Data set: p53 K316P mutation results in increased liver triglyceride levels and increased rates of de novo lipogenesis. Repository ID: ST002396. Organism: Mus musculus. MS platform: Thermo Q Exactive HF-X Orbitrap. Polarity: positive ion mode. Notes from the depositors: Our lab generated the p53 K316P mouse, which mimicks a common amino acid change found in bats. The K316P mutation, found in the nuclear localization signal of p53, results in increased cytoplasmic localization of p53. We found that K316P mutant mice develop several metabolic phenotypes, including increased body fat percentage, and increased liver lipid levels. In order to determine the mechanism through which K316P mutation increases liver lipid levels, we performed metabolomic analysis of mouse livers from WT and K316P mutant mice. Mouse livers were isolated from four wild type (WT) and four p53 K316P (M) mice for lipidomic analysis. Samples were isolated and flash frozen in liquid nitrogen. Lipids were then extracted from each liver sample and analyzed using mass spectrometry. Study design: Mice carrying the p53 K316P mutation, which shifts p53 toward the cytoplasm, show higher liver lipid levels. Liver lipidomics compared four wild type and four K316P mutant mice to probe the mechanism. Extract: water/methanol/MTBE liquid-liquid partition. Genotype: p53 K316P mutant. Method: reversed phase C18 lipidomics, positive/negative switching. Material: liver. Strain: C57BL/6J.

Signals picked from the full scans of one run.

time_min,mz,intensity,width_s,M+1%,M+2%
11.41,795.609,2.7e6,7,-,-
11.41,769.596,2.6e6,11,-,-
11.41,848.559,2.5e6,9,-,-
11.41,493.389,1.6e6,12,-,-
11.43,310.311,3.0e7,7,22,-
11.43,587.549,2.7e7,7,40,9
11.43,282.279,2.6e7,7,19,-
11.43,666.688,1.9e7,7,47,-
11.43,852.647,1.8e7,7,-,-
11.43,652.672,1.4e7,7,47,-
11.43,794.565,1.3e7,7,43,-
11.43,629.512,9.6e6,13,-,-
11.43,389.305,9.0e6,7,25,-
11.43,309.327,8.0e6,7,-,-
11.43,281.295,7.2e6,7,-,-
11.43,853.681,5.1e6,7,-,-
11.43,1552.169,4.9e6,5,85,-
11.43,327.290,3.6e6,5,-,-
11.43,624.557,3.5e6,11,-,-
11.43,655.528,3.3e6,7,54,-
11.43,491.374,2.7e6,15,-,-
11.43,816.549,2.7e6,7,-,-
11.43,874.628,2.1e6,8,-,-
11.43,615.534,2.0e6,5,-,-
11.43,825.561,2.0e6,18,-,-
11.43,768.590,1.6e6,8,-,-
11.43,263.237,1.6e6,9,-,-
11.43,329.168,1.5e6,8,-,-
11.43,522.598,1.1e6,26,-,-
11.46,813.685,3.1e7,7,48,13
11.46,407.316,3.0e7,7,29,-
11.46,850.670,2.5e7,7,57,-
11.46,725.513,2.2e7,7,43,16
11.46,657.508,2.0e7,5,44,11
11.46,916.680,1.5e7,7,63,-
11.46,824.615,1.4e7,7,55,-
11.46,687.555,1.4e7,5,44,14
11.46,639.572,1.3e7,7,43,-
11.46,379.285,1.2e7,5,26,-
11.46,673.481,6.6e6,7,42,-
11.46,835.667,6.2e6,7,46,-
11.46,392.293,3.8e6,5,-,-
11.46,1294.367,3.1e6,5,127,-
11.46,872.651,3.0e6,5,64,-
11.46,483.369,2.5e6,18,-,-
11.46,517.462,1.8e6,7,-,-
11.46,733.559,1.4e6,24,-,-
11.46,830.568,1.3e6,24,-,-
11.48,761.653,3.0e7,5,46,12
11.48,730.598,5.2e6,9,73,-
11.48,764.575,1.6e6,23,-,-
11.48,597.488,1.6e6,18,-,-
11.50,683.525,2.1e7,7,46,11
11.50,876.686,1.5e7,7,56,-
11.50,827.666,1.2e7,11,-,-
11.50,699.497,6.2e6,7,49,-
11.50,854.663,5.2e6,12,55,19
11.50,1197.799,4.5e6,5,83,-
11.50,628.566,2.8e6,5,-,-
11.50,661.541,2.7e6,9,-,-
11.50,588.574,2.6e6,5,-,-
11.50,541.463,2.6e6,7,-,-
11.50,523.452,2.1e6,5,-,-
11.50,343.296,1.5e6,97,-,-
11.50,267.211,1.5e6,5,-,-
11.50,660.593,1.2e6,7,-,-
11.52,1506.905,2.4e7,7,92,43
11.52,1466.912,1.1e7,7,82,49
11.52,846.637,1.0e7,5,45,-
11.52,405.300,5.4e6,7,27,-
11.52,912.647,5.2e6,5,59,-
11.52,1501.950,3.6e6,7,93,41
11.52,781.556,2.4e6,26,-,-
11.52,409.332,2.1e6,8,-,-
11.52,620.599,8.9e5,11,-,-
11.55,828.648,3.2e7,14,49,-
11.55,770.605,1.9e7,7,47,-
11.55,783.611,1.1e7,5,-,-
11.55,736.563,1.1e7,7,44,-
11.55,1171.783,8.8e6,5,75,-
11.55,642.591,4.9e6,5,-,-
11.55,755.643,4.4e6,5,-,-
11.55,625.519,4.3e6,10,-,-
11.55,850.630,4.1e6,11,55,-
11.55,1263.832,2.5e6,5,74,-
11.55,703.547,2.0e6,12,-,-
11.57,806.608,1.8e7,11,50,-
11.57,751.565,1.2e7,5,64,-
11.57,729.584,9.8e6,7,-,-
11.57,1265.848,7.1e6,7,68,-
11.57,545.509,6.5e6,5,-,-
11.57,799.605,6.5e6,5,-,-
11.57,632.635,5.9e6,8,42,-
11.57,728.582,5.7e6,5,-,-
11.57,767.540,5.4e6,5,-,-
11.57,794.644,5.2e6,7,-,-
11.57,1281.843,4.7e6,7,86,38
11.57,1149.801,4.5e6,5,77,-
11.57,562.557,4.5e6,5,-,-
11.57,719.560,4.3e6,12,-,-
